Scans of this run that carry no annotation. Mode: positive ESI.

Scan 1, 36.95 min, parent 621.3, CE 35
mz = 561.2, 593.3, 589.2, 562.3, 533.3, 594.3, 529.2
height = 100.0, 26.8, 8.7, 8.6, 4.5, 2.7, 2.6

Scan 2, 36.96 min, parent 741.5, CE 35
mz = 600.5, 599.7
height = 100.0, 16.5

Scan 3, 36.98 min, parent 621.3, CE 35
mz = 561.3, 593.3, 589.2, 562.3, 533.3, 529.2, 594.2
height = 100.0, 29.4, 10.0, 8.0, 5.1, 2.4, 2.1

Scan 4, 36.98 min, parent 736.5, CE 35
mz = 595.4
height = 100.0

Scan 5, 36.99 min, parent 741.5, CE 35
mz = 600.6, 599.9
height = 100.0, 29.2

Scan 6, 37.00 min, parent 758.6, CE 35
mz = 496.3, 478.3, 575.5, 337.5, 573.3, 501.9, 696.3
height = 100.0, 91.7, 38.0, 21.4, 19.7, 16.0, 7.4

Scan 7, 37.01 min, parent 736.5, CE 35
mz = 595.4
height = 100.0

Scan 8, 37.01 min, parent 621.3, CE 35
mz = 561.3, 593.3, 589.3, 562.3, 533.2, 529.2, 594.4
height = 100.0, 29.8, 9.2, 7.4, 4.0, 2.3, 2.2

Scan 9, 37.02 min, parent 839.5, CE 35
mz = 613.4, 595.4, 821.4, 539.5, 521.5, 803.4, 503.4, 337.4
height = 100.0, 17.2, 12.6, 5.2, 4.3, 2.8, 2.3, 2.1

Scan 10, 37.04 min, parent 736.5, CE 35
mz = 595.4
height = 100.0

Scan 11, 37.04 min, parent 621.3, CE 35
mz = 561.2, 593.3, 589.2, 562.2, 533.2, 529.2, 594.4, 487.2
height = 100.0, 28.2, 10.4, 7.4, 4.6, 2.9, 2.3, 2.2

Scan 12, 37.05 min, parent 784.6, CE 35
mz = 313.2, 553.3, 548.1, 503.7, 643.5, 522.6, 502.2, 622.5, 562.2, 504.5, 603.9, 599.6, 722.9, 710.3
height = 100.0, 94.8, 76.7, 72.5, 66.7, 62.7, 61.8, 59.1, 51.7, 47.1, 34.6, 34.4, 33.4, 32.6

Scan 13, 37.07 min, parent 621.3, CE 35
mz = 561.2, 593.2, 589.2, 562.2, 533.2, 529.1
height = 100.0, 28.3, 10.3, 8.0, 4.5, 2.5

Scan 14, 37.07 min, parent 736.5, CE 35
mz = 595.4
height = 100.0

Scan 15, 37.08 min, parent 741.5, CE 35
mz = 600.6, 600.0
height = 100.0, 51.6

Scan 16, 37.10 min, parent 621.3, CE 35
mz = 561.3, 593.2, 589.3, 562.3, 533.3, 529.2
height = 100.0, 28.3, 9.9, 7.0, 4.9, 2.2

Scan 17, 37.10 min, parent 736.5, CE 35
mz = 595.3
height = 100.0

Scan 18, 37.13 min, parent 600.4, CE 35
mz = 508.3, 582.3, 507.3, 581.3, 221.3, 564.4, 563.4, 209.1, 441.3, 207.1, 281.2, 365.2, 391.2, 364.2
height = 100.0, 66.7, 46.6, 43.3, 15.9, 9.9, 8.5, 7.5, 6.8, 6.3, 6.1, 5.9, 5.8, 5.8

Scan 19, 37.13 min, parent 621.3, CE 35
mz = 561.3, 593.2, 589.2, 562.2, 533.2, 594.2, 529.3
height = 100.0, 28.4, 9.0, 7.1, 5.0, 2.6, 2.3

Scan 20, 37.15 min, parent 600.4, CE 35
mz = 508.4, 582.3, 507.3, 581.4, 221.2, 564.5, 209.2, 222.2, 494.3, 282.2, 392.4, 281.2, 490.4, 441.5
height = 100.0, 36.1, 26.1, 15.2, 10.8, 8.0, 5.8, 5.0, 4.8, 4.4, 4.3, 3.9, 3.9, 3.5

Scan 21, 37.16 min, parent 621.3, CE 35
mz = 561.2, 593.3, 589.3, 562.3, 533.3, 594.3
height = 100.0, 28.1, 10.0, 8.6, 4.1, 2.7

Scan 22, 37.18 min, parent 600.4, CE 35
mz = 508.3, 582.4, 507.3, 581.5, 221.2, 564.5, 377.1, 222.3, 490.2, 209.2, 233.3, 281.4, 563.8, 392.3
height = 100.0, 52.9, 40.1, 24.5, 11.5, 7.1, 6.9, 6.5, 6.0, 6.0, 5.8, 5.3, 5.2, 5.1

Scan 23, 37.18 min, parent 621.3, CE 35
mz = 561.3, 593.2, 589.3, 562.3, 533.2, 594.3, 529.2
height = 100.0, 29.0, 10.2, 6.8, 3.5, 2.4, 2.3

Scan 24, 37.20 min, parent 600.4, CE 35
mz = 508.4, 582.4, 507.4, 221.3, 564.3, 360.2, 222.2, 490.3, 378.3, 365.3, 207.1, 233.3, 364.4, 494.3
height = 100.0, 57.3, 42.8, 13.3, 12.2, 6.7, 6.6, 6.4, 6.3, 6.2, 5.9, 5.8, 5.4, 5.3

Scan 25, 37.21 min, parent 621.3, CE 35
mz = 561.2, 593.3, 589.2, 562.3, 533.2, 594.3, 529.2
height = 100.0, 28.9, 10.1, 6.2, 4.9, 2.7, 2.7

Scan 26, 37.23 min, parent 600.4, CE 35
mz = 508.3, 582.3, 507.3, 221.3, 581.4, 564.4, 377.5, 442.3, 222.3, 282.3, 281.3, 233.2, 237.2, 378.3
height = 100.0, 50.1, 29.9, 13.5, 12.8, 10.1, 6.2, 6.0, 5.8, 5.5, 5.3, 5.3, 4.7, 4.6

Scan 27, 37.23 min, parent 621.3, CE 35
mz = 561.2, 593.3, 589.2, 562.2, 533.2, 529.1, 487.2
height = 100.0, 28.9, 8.9, 6.2, 4.8, 2.6, 2.2

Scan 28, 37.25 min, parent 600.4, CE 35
mz = 508.3, 582.4, 507.4, 221.2, 564.2, 222.2, 581.6, 490.4, 233.1, 247.2, 416.3, 365.3, 442.4, 237.3
height = 100.0, 46.9, 40.5, 13.2, 11.4, 9.0, 8.5, 6.4, 6.0, 5.7, 5.5, 5.3, 5.1, 4.8

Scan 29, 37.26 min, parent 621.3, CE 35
mz = 561.2, 593.2, 589.3, 562.2, 533.3, 594.3, 529.1
height = 100.0, 26.5, 9.6, 6.9, 5.9, 2.5, 2.5

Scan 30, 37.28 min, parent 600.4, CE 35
mz = 508.4, 582.4, 507.3, 581.4, 564.4, 221.3, 222.2, 365.3, 378.2, 490.4, 281.3, 377.2, 442.4, 233.2
height = 100.0, 52.4, 26.2, 13.0, 11.0, 9.1, 6.9, 5.6, 5.4, 5.3, 5.0, 5.0, 5.0, 4.7

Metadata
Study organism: Spinacia oleracea
Instrument: LTQ-FT (Thermo Fisher Scientific)
Run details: cultivar: Kurohaminstarland; tissue: leaf; organism: Spinacia oleracea
Project: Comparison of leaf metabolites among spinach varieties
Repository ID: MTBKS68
